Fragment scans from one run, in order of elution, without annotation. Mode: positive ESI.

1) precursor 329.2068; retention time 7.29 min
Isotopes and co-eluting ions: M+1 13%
**+++ (above 33% of base peak)** 70.0653 175.1276 127.0904
**++ (8-33%)** 215.1226 158.0994 255.1547 155.0851 116.0738 114.1063 140.0861 112.0902 98.9871 130.1024 60.0564 312.1862 272.1832
**+ (below 8%)** 294.1706 152.0860

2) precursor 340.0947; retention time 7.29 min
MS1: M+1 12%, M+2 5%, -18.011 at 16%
**+++ (above 33% of base peak)** 131.0483 181.0653
**++ (8-33%)** 130.0527 155.0851 84.0480 85.0417 193.0324 199.0773 113.0355 256.1051 153.0720
**+ (below 8%)** 145.0631 76.0448 136.9336 44.0513 99.0570 329.2104 156.0948

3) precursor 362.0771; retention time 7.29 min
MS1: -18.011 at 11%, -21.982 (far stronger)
**+++ (above 33% of base peak)** 131.0499 147.0860 181.0653 296.0973 85.0391 86.1012 130.0511 152.0392 167.0491 195.0783 202.0208 221.0624 70.0665 87.0571 98.0191 99.0612 113.0400 123.0544

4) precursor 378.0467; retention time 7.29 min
**+++ (above 33% of base peak)** 179.1133 166.0842 312.0695 58.0660 70.0665 81.0437 120.0639 122.0757 135.0832 152.0322
**++ (8-33%)** 65.0325 72.0865 110.0787 110.9785 112.0515 124.0056 129.1057 136.0749

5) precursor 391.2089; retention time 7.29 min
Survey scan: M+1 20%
**+++ (above 33% of base peak)** 262.1612 391.2099 227.1212 149.0286
**++ (8-33%)** 244.1481 70.0676 287.1434 57.0701 60.0477 71.0889 84.0480 87.0571 115.0948 130.0928 148.0677 167.0455 264.1058 356.1709

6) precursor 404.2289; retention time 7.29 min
**+++ (above 33% of base peak)** 386.2224 129.1057 262.1635 70.0688 102.0615 147.1201 240.1069 248.9654 391.2071 404.2337
**++ (8-33%)** 44.0233 47.0115 84.0518 101.1111 113.1087 115.0887 130.0992 149.0252

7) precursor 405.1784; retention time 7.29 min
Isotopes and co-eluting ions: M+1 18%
**+++ (above 33% of base peak)** 129.0705 84.0467 147.0809 148.0677 258.1107 290.1590 97.0323 102.0516 162.0216 212.1073 213.0970 240.1091 241.0966 259.1639 352.1245 387.2284
**++ (8-33%)** 70.0700 71.0747

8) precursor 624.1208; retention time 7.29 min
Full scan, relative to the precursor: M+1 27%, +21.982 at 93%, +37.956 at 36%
**+++ (above 33% of base peak)** 152.0600 364.0784
**+ (below 8%)** 70.0665 135.0277 156.0176 185.1004 221.0958 295.1308 351.1020 353.8302 398.1451 402.0300 412.0813 416.0564 448.5227 450.0240 454.0908 457.3850

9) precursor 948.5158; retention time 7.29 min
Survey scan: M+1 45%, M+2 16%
**+++ (above 33% of base peak)** 948.5157
**+ (below 8%)** 152.0600 176.9980 214.2310 364.0891 410.3088 910.7415 945.6180 70.0676 115.0887 149.1659 185.8008 226.2410 295.1066 299.1813 304.9064 306.1715 323.1544

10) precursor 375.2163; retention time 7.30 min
**+++ (above 33% of base peak)** 189.1702 79.9681 84.0827 102.0573 130.0880 144.1437 158.1011 159.0869 173.0563 60.0826 88.0077 90.0165 94.0378 113.0833 116.0708 124.0384 127.0238 141.0675

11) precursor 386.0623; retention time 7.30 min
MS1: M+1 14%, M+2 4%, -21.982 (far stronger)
**+++ (above 33% of base peak)** 174.0450 120.9680 119.0129
**+ (below 8%)** 216.9920 235.0123 306.0952 70.0629 97.0323 110.0698 134.0252 136.0650 152.0669 287.3124 375.2482 72.0806 88.0209 103.0435 112.0529

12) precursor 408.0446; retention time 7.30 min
**+++ (above 33% of base peak)** 256.9897 119.0160 88.0301 112.0514 120.9726 152.0651 174.0468 180.1115 196.0314 208.1064 253.1248 294.0332 306.0927
**++ (8-33%)** 60.0401 70.0735 71.9649 78.9858 98.0692

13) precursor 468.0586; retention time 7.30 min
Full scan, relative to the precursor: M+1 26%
**+++ (above 33% of base peak)** 152.0634 136.0634 348.0853
**++ (8-33%)** 97.0295 70.0676 171.0764 408.0429
**+ (below 8%)** 47.9314 60.0880 72.0853 84.0454 111.0747 129.0769 153.0632 155.0763 168.1279 177.0353 184.0845

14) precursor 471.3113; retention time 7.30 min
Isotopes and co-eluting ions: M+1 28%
**+++ (above 33% of base peak)** 72.0841 471.3090
**++ (8-33%)** 225.1030 152.0617 208.0719
**+ (below 8%)** 129.1088 209.0705 237.0916 273.1253 324.1733 325.2217 372.2379 387.1232 435.1792 454.2793 97.0240 110.0728 111.0347

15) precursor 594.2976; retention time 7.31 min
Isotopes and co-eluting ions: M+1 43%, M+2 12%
**+++ (above 33% of base peak)** 594.2952
**++ (8-33%)** 391.2070 479.2719
**+ (below 8%)** 152.0634 186.0882 276.1763 471.3059 175.1238 185.1022 225.0945 244.8447 247.1392 272.0301 273.1067 288.0394 292.0412 303.7197 304.9701

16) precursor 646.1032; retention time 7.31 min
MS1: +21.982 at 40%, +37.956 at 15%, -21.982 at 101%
**+++ (above 33% of base peak)** 386.0594
**++ (8-33%)** 174.0468 594.2986 484.0248 646.1036
**+ (below 8%)** 283.0169 292.1229 421.0995 635.3533 49.0391 120.9695 143.1196 160.0189 177.0895 180.8024 217.1245 274.0993 319.7301

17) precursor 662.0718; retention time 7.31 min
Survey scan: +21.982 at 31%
**+++ (above 33% of base peak)** 500.0005 402.0298 386.0622 662.0762
**++ (8-33%)** 174.0450 450.0537 540.0925 564.1011 646.2929 70.0712 85.9917 132.0202 184.7907 234.1061 242.1998 243.2135 261.1722 269.7725

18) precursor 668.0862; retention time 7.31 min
**+++ (above 33% of base peak)** 408.0373
**++ (8-33%)** 305.0094 320.9904 402.0355 612.4772 662.0690 52.0826 72.0937 132.8498 167.1653 178.0334 186.0614 201.1149 226.1648 227.0957 245.1416 264.0327 308.3763

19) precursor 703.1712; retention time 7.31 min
**+++ (above 33% of base peak)** 364.0863 152.0669
**++ (8-33%)** 110.0757 74.0555 179.8833 187.0134 193.0031 201.1309 226.1584 260.9043 273.7318 302.0077 348.0853 356.1469 372.2243 379.0775 386.0539 397.1305

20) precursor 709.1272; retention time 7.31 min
**+++ (above 33% of base peak)** 346.0510 386.0760 703.3640
**++ (8-33%)** 497.0916 67.0171 136.0798 169.1353 174.0413 326.1169 340.1056 362.0752 364.0675 435.2994 449.1776 459.1930 479.4873 507.5045 540.0860

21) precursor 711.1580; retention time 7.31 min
**+++ (above 33% of base peak)** 348.0775
**++ (8-33%)** 136.0650 364.0944 633.3535 152.0634 386.0677
**+ (below 8%)** 40.9685 56.0343 85.0054 86.1012 171.1132 173.0822 247.0685 252.0103 285.8398 286.1630 327.9723 346.0562

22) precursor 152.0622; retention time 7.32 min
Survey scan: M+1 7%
**+++ (above 33% of base peak)** 135.0324 110.0402 107.0751 106.0668
**++ (8-33%)** 77.0406 79.0569 82.0423 43.0257 55.0310 61.9697 92.0572 93.0631 109.0547 134.0608
**+ (below 8%)** 45.0219 50.9930 53.9459 56.0490

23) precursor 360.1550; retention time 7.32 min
**+++ (above 33% of base peak)** 70.0664 199.1147
**++ (8-33%)** 245.0907 227.1103
**+ (below 8%)** 134.0495 81.0372 84.0479 85.0325 127.0458 163.0623 88.0459 91.0446 109.0283 135.0259 145.0527 155.9945 161.1353 164.0257

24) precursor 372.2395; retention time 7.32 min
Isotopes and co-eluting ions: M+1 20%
**+++ (above 33% of base peak)** 152.0632
**++ (8-33%)** 84.0826
**+ (below 8%)** 244.1390 135.0324 97.0322 70.0699 110.0387 123.0573 129.1087

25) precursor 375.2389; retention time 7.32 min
**+++ (above 33% of base peak)** 375.2424
**++ (8-33%)** 189.1661 84.0839 130.0910 357.2268 358.1917 129.0703 187.0843 203.1507 260.1804 330.1567
**+ (below 8%)** 46.0652 60.0879 70.0652 102.0600 113.0607 116.0722 117.0751

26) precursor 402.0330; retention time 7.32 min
**+++ (above 33% of base peak)** 375.2342 112.0543 190.0214 142.0371 250.0972 259.1387 269.9823 288.0081
**++ (8-33%)** 57.0413 84.0865 95.0654 97.0460 115.0886 122.8298 226.1688 244.0819 264.0506 280.3348

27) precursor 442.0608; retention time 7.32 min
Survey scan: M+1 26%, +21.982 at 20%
**+++ (above 33% of base peak)** 152.0598
**++ (8-33%)** 97.0280
**+ (below 8%)** 135.0340 226.0821 292.1225 362.0801 387.7701 44.0503 70.0675 99.1282 131.0529 167.0634 182.0800 230.0509 231.1158 248.0877 256.1093 262.1427

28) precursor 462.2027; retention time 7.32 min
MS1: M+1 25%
**+++ (above 33% of base peak)** 341.0363 205.0943 287.9938 152.0632 444.1842 134.0511 240.1109 230.1213 241.0941 258.1194 44.0512 167.0852 212.1070 213.0967 402.0378
**++ (8-33%)** 70.0675 101.0742 129.0751

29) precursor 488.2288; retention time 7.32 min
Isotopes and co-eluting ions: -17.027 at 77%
**+++ (above 33% of base peak)** 488.2291
**++ (8-33%)** 347.1705 214.1237 227.1145 228.1811 244.1741 287.9985 341.0259
**+ (below 8%)** 99.1240 115.0871 130.0830 136.0468 147.0841 185.1173 193.0536 197.0951 206.0595 209.0967

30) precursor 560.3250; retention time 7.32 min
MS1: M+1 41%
**+++ (above 33% of base peak)** 276.1620 285.1650 214.1278 347.2045 129.1103 200.1413 348.0849 413.2712 418.2401 488.2694 136.0665 169.1059 257.1652 271.1775 428.0605 543.2548 558.6098
**++ (8-33%)** 84.0826

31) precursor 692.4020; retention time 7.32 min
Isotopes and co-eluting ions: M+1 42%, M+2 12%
**+++ (above 33% of base peak)** 692.3962
**++ (8-33%)** 560.3350
**+ (below 8%)** 593.0482 70.0699 71.9731 156.8171 201.1346 226.9684 240.0870 285.1650 286.1555 287.0429 324.9629 380.9948 407.2593 413.2513 430.2352 437.8271

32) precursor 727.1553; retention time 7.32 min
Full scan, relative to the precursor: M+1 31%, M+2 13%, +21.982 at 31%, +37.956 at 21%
**+++ (above 33% of base peak)** 364.0779 152.0632
**++ (8-33%)** 692.3925
**+ (below 8%)** 727.1580 97.0308 129.1087 386.0672 135.0324 190.1299 210.0529 228.9183 231.2184 293.7269 295.0989 355.0944 362.9551 363.0837 368.9018

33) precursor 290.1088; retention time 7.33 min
**+++ (above 33% of base peak)** 72.0817
**++ (8-33%)** 139.0483 197.0657 219.0109 60.0499 76.0411 84.0466 93.0375 97.0350 98.9898 114.0567 116.0753 121.0267 130.0510 141.0057 170.0724 191.0225 74.0663

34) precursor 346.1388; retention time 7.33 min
**+++ (above 33% of base peak)** 70.0653 134.0349
**++ (8-33%)** 98.9884 119.0098 120.9695 266.0758
**+ (below 8%)** 185.1041 249.0783 174.9955 181.0500 189.0580 199.0633 211.1299 213.0969 226.0844 231.0690 248.0989 57.0658

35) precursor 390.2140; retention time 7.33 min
**+++ (above 33% of base peak)** 372.2025 204.1436 390.2151 84.0827 129.1120 261.1722 147.1217 152.0564 186.1303 226.1246
**++ (8-33%)** 70.0700 93.0442 99.0388 111.0480 130.1039 141.0791 145.8630 153.0597

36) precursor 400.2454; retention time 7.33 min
**+++ (above 33% of base peak)** 400.2508 251.1075 329.2026
**++ (8-33%)** 136.0666 250.0974 98.0302 137.0668 383.2176 102.0572 70.0676 97.0309 103.0635 129.1056 136.9368 155.0903 237.1456 286.1677
**+ (below 8%)** 72.0829

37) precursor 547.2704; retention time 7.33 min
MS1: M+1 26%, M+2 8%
**+++ (above 33% of base peak)** 547.2753
**+ (below 8%)** 175.1219 529.2679 97.0281 102.0572 112.0544 113.0802 136.0666 184.0844 223.0769 329.2077 346.1712 355.1265 400.2564 487.2301 494.2224 503.2550 511.0818

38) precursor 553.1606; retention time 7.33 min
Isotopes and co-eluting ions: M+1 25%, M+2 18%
**+++ (above 33% of base peak)** 547.2654 553.1563 455.1183 380.0740
**++ (8-33%)** 453.1357 536.1476 99.0598 115.1128 184.0730 211.0217 277.0551 535.1426 84.0853 86.1064 112.0484 163.0051 170.0559 179.0492

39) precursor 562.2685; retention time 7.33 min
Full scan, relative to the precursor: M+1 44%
**+++ (above 33% of base peak)** 562.2733
**++ (8-33%)** 518.2746 176.0680 199.1169 305.0068 553.1596 70.0653 82.9064 98.0594 129.0832 132.0379 152.0582 207.7943 284.0486 359.1741 385.2203 386.0538 389.1027

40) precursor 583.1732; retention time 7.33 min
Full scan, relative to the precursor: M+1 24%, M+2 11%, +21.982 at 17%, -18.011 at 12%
**+++ (above 33% of base peak)** 508.1346 454.1234 583.1651 231.0540 211.0238 307.0671 379.0965 355.0841
**++ (8-33%)** 491.1123 304.0577 362.0644 409.0967 235.0294 265.0475 276.0712 334.0730 388.0860 436.1118

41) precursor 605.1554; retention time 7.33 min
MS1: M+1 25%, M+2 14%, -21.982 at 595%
**+++ (above 33% of base peak)** 605.1568
**++ (8-33%)** 476.1111 583.1685 332.0468 454.1264 588.1204
**+ (below 8%)** 224.1172 355.0815 379.0828 508.1535 543.1243 583.3348 587.1222 163.0607 181.2108 204.0934 209.0664 217.1245

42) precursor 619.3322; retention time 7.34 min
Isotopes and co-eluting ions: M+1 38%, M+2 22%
**+++ (above 33% of base peak)** 605.1603 460.9171 498.7096 72.0877 84.0428 116.1525 145.0071 147.1200 196.0707 209.0116 214.1733 229.1120 241.1423 280.0974 306.0779 316.1316 372.3001 391.2013

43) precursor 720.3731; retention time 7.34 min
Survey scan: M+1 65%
**+++ (above 33% of base peak)** 619.3409 720.3832
**++ (8-33%)** 129.1088 70.0676 113.9352 139.8781 181.9001 189.1295 250.0019 270.0795 392.1358 474.2271 491.7666 520.9111 541.3047 545.0813 555.3168 573.3040

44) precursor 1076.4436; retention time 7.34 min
**+++ (above 33% of base peak)** 444.2556 445.2811 720.3832
**++ (8-33%)** 364.0782 386.0538 508.1599 555.3400 575.7361 586.1453 661.3132 664.9286 671.7117 683.3994 686.3748 689.3309 711.3027 720.1343 733.3832

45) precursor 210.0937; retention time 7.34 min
**+++ (above 33% of base peak)** 112.1183 58.0670 59.0499 88.0815 95.0668
**++ (8-33%)** 41.0422 42.0340 55.0424 56.0500 70.0687 81.0588 106.0958 118.0901 134.0771 154.1238 193.1239 210.0916 141.9550

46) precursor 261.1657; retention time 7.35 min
**+++ (above 33% of base peak)** 98.9842 84.0839
**++ (8-33%)** 85.0286 69.0338 109.0312 59.0521 81.0347 97.0336 120.0838 127.0395 129.1023
**+ (below 8%)** 57.0307 61.0329 71.0497 73.0310 87.0478 99.9822 110.9517

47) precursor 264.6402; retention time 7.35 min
**+++ (above 33% of base peak)** 122.0771 223.9803
**++ (8-33%)** 144.0507 196.9709 70.0640 81.0461 154.0645 71.0710 72.0805 75.0395 84.0659 85.0312 88.0221 98.0565 98.9855 116.0752 136.0681 148.8175

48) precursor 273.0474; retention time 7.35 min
**+++ (above 33% of base peak)** 70.0687 60.0585 84.0427 72.0829 83.0549 97.0336 115.0916 139.0482 141.0640 158.1009 175.1236
**++ (8-33%)** 43.0201 45.0333 55.0570 69.0362 73.0886 86.0711 87.0622

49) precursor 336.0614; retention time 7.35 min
**+++ (above 33% of base peak)** 124.0430 97.0294
**++ (8-33%)** 126.0562 84.0466 123.0589 98.0329 133.0636
**+ (below 8%)** 41.0395 80.0522 104.1118 202.9885 69.0327 74.0227 76.0251 78.0368 81.0499 85.0455 86.0972

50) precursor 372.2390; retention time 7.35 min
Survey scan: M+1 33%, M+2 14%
**+++ (above 33% of base peak)** 244.1390 70.0664 84.0814 123.0635 372.2348 129.1087 209.1333 226.1667
**++ (8-33%)** 130.0590 136.0665 147.0807 163.0480 337.1958 101.0516 111.0820 124.0461 126.0577 138.0606

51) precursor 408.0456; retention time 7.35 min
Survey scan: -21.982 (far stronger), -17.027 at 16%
**+++ (above 33% of base peak)** 196.0272 208.1082 253.1379 256.9917 57.0710 142.9514 174.0540 213.1255 408.0482 46.0662 60.9736 70.0734 86.0946 99.0583 110.0741 112.0617 116.0843 131.9974

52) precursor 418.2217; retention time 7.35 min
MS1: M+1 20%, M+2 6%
**+++ (above 33% of base peak)** 418.2229
**++ (8-33%)** 401.1985 70.0664 175.1274 102.0571 112.0915 115.0539 158.0974 215.0522 244.0995 269.1309 271.1590 287.1549 289.1803 342.1429 344.1735 384.1643
**+ (below 8%)** 50.0788

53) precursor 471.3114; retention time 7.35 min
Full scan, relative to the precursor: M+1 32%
**+++ (above 33% of base peak)** 72.0829
**++ (8-33%)** 471.3085 225.0900 418.2315 70.0676 273.1157
**+ (below 8%)** 325.2391 372.2456 130.0574 169.1443 174.0985 208.0656 238.0769 256.0958 257.0930 270.0816 291.1313 374.1705

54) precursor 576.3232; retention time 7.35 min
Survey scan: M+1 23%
**+++ (above 33% of base peak)** 576.3192
**+ (below 8%)** 72.0805 97.0322 112.0498 152.0615 241.1399 373.2414 479.2683 514.1265 70.0664 107.8765 156.0770 168.0731 170.9843 173.1060 188.1103 215.0831 225.0858

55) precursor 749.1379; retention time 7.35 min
**+++ (above 33% of base peak)** 386.0673
**++ (8-33%)** 576.3124 749.1351 152.0632 174.0429 407.6707 598.0760
**+ (below 8%)** 83.0446 105.0618 142.0237 159.0991 162.8202 180.0886 185.1001 256.1407 257.1359 348.0666 435.7212

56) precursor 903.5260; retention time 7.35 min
**+++ (above 33% of base peak)** 903.5192 386.0700 749.4236
**++ (8-33%)** 74.0578 170.1089 201.9227 213.9613 236.9117 329.1718 330.1873 435.2813 503.4154 506.3774 514.2667 533.4367 538.4373 541.9355 585.3080

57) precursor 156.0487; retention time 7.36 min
**+++ (above 33% of base peak)** 110.0755 83.0638 93.0468
**++ (8-33%)** 82.0563 56.0500 81.0473 95.0639 58.0680
**+ (below 8%)** 68.0518 66.0358

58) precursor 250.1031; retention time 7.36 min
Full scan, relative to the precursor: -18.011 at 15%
**+++ (above 33% of base peak)** 110.0725 83.0612 93.0481
**++ (8-33%)** 72.0840 82.0563 97.0307 136.0664
**+ (below 8%)** 56.0532 58.0658 69.0489 81.0486 68.0541 84.0452 95.0653 112.0259 140.0209 147.0635 168.1057

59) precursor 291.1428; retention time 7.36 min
**+++ (above 33% of base peak)** 70.0663 116.0736
**++ (8-33%)** 88.0418 176.0714 159.0795 246.1147 115.0900
**+ (below 8%)** 158.0972 134.0477 131.0464 113.0726 133.1008 72.0828 112.0884 98.0370 228.1066 114.0595 210.0955

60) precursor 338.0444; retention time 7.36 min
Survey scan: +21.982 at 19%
**+++ (above 33% of base peak)** 70.0663 116.0766
**++ (8-33%)** 88.0405 115.0870 159.0777 113.0756 134.0493 176.0733 246.1213 108.0516 158.0637 204.0449 291.1479 71.0485 72.0816 98.9841 124.0429 131.0448

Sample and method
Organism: Homo sapiens
Mass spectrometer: ABI Sciex 6600 TripleTOF
Preparation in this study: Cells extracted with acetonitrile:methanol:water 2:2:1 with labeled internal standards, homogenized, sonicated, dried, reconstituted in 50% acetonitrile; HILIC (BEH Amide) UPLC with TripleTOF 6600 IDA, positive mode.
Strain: MCF-7
Material: breast cancer cells
Genotype: YEATS4 knockdown
This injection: sample source: MCF-7 cell
Title: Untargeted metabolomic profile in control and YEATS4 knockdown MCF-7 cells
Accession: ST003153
